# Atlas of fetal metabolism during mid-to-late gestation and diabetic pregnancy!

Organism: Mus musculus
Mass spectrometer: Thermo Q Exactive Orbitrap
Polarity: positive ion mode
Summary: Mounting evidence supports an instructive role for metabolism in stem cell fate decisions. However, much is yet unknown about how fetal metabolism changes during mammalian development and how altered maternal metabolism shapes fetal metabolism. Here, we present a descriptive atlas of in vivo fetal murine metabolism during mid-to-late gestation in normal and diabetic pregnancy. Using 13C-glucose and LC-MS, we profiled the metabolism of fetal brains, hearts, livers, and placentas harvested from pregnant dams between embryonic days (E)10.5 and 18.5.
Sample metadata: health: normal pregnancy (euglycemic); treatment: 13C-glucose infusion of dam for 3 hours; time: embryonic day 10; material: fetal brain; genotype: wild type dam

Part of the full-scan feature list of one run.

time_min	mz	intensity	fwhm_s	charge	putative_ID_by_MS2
6.85	200.1123	3.8e5	19	1
6.91	212.0943	3.4e7	40	1	C7H18NO4S+
6.91	290.1334	9.5e5	15	1
6.91	219.0467	9.4e5	12	-
6.91	234.0762	7.4e5	15	-
6.91	120.0506	6.7e5	12	-
6.91	194.0839	6.2e5	148	1
6.91	191.1020	5.9e5	15	1
6.91	205.0676	4.5e5	12	-
6.91	120.0609	4.1e5	15	-
6.91	276.1903	3.2e5	18	-
6.95	170.0918	2.5e6	24	-
6.95	263.0726	9.5e5	12	-
6.95	331.1519	5.5e5	12	-
6.95	229.1175	4.4e5	21	1
6.95	90.0552	4.3e5	22	-
7.00	336.0859	1.1e6	18	1
7.00	245.0794	6.2e5	15	-
7.00	280.0908	4.6e5	12	-
7.00	247.1392	3.3e5	15	1
7.06	132.0653	3.1e6	12	-
7.06	128.0172	4.9e5	15	-
7.06	170.0571	4.4e5	24	-
7.06	108.0111	4.3e5	12	-
7.11	362.0821	1.1e6	21	1
7.11	93.0652	1.0e6	9	-
7.11	258.0598	8.2e5	15	-
7.11	258.1206	7.3e5	21	-
7.11	258.1273	4.1e5	21	-
7.16	258.1089	2.0e8	18	1	C8H21NO6P+
7.16	143.0480	3.5e6	12	-
7.16	284.1053	9.7e5	18	1
7.16	262.1019	5.9e5	12	-
7.16	167.0479	5.5e5	21	-
7.16	124.9987	3.8e5	18	-
7.21	126.0217	5.2e7	21	1
7.21	251.0357	1.1e7	15	1	C4H15N2O6S2+
7.21	108.0114	1.9e6	15	-
7.21	376.0496	1.5e6	15	-
7.21	130.0497	1.0e6	9	-
7.21	501.0639	6.0e5	18	1
7.21	148.0032	4.8e5	34	-
7.21	127.0210	4.0e5	21	-
7.21	590.1112	3.8e5	18	1
7.21	258.2201	3.6e5	18	-
7.26	215.0687	5.9e6	18	1
7.26	132.0707	2.5e6	15	-
7.26	132.0366	1.6e6	12	-
7.26	132.1174	1.5e6	12	-
7.26	132.0942	1.5e6	18	-
7.26	218.0788	1.0e6	18	-
7.26	465.0970	8.8e5	15	1
7.26	126.0057	5.5e5	19	-
7.31	90.0552	1.7e7	18	1
7.31	133.0734	5.6e6	15	1
7.31	93.0652	3.3e6	21	-
7.31	132.0830	1.6e6	25	-
7.31	389.1777	1.4e6	19	1
7.36	132.0763	4.9e8	24	1
7.36	133.0796	2.3e7	24	1
7.36	263.1450	2.8e6	18	1	C8H19N6O4+
7.36	150.0858	1.1e6	12	1	C4H12N3O3+
7.36	147.0686	4.1e5	24	-
7.41	90.0552	1.1e7	15	-
7.41	132.0925	4.7e6	21	1
7.41	343.1629	8.6e5	27	1
7.41	114.0661	6.8e5	30	-
7.41	235.0407	6.1e5	18	-
7.47	664.1137	3.2e6	18	1
7.47	332.5603	1.3e6	18	2
7.47	348.0687	1.2e6	21	1
7.47	147.0948	9.4e5	18	1
7.47	132.0845	8.0e5	27	-
7.47	132.0365	6.6e5	18	-
7.47	147.0819	5.2e5	24	-
7.47	131.9543	3.5e5	18	-
7.47	132.1969	3.3e5	24	-
7.52	147.0758	1.0e8	18	1
7.52	130.0497	1.3e7	24	1
7.52	133.0603	5.2e6	21	1
7.52	110.0270	4.8e6	15	1
7.52	148.0730	8.3e5	24	1
7.52	293.1441	7.7e5	18	1	C10H21N4O6+
7.52	84.0447	4.3e5	15	-
7.56	147.0709	5.5e5	24	-
7.56	358.1626	4.8e5	21	1
7.61	190.1178	7.1e5	18	-
7.61	147.0978	4.8e5	18	-
7.61	473.1179	4.7e5	18	1
7.66	156.0762	1.7e7	24	1	C6H9N3O2 [M+H]+
7.66	110.0713	7.6e5	24	-
7.66	330.0715	5.4e5	15	-
7.71	308.0897	1.7e7	18	1
7.71	446.1849	1.6e6	18	1	C16H32NO13+
7.71	278.1236	8.8e5	15	1
7.71	615.1728	3.9e5	12	1
7.76	491.1551	1.7e6	15	1
7.76	149.0827	1.2e6	9	-
7.76	190.0702	7.6e5	18	1
7.76	315.1569	4.7e5	18	1
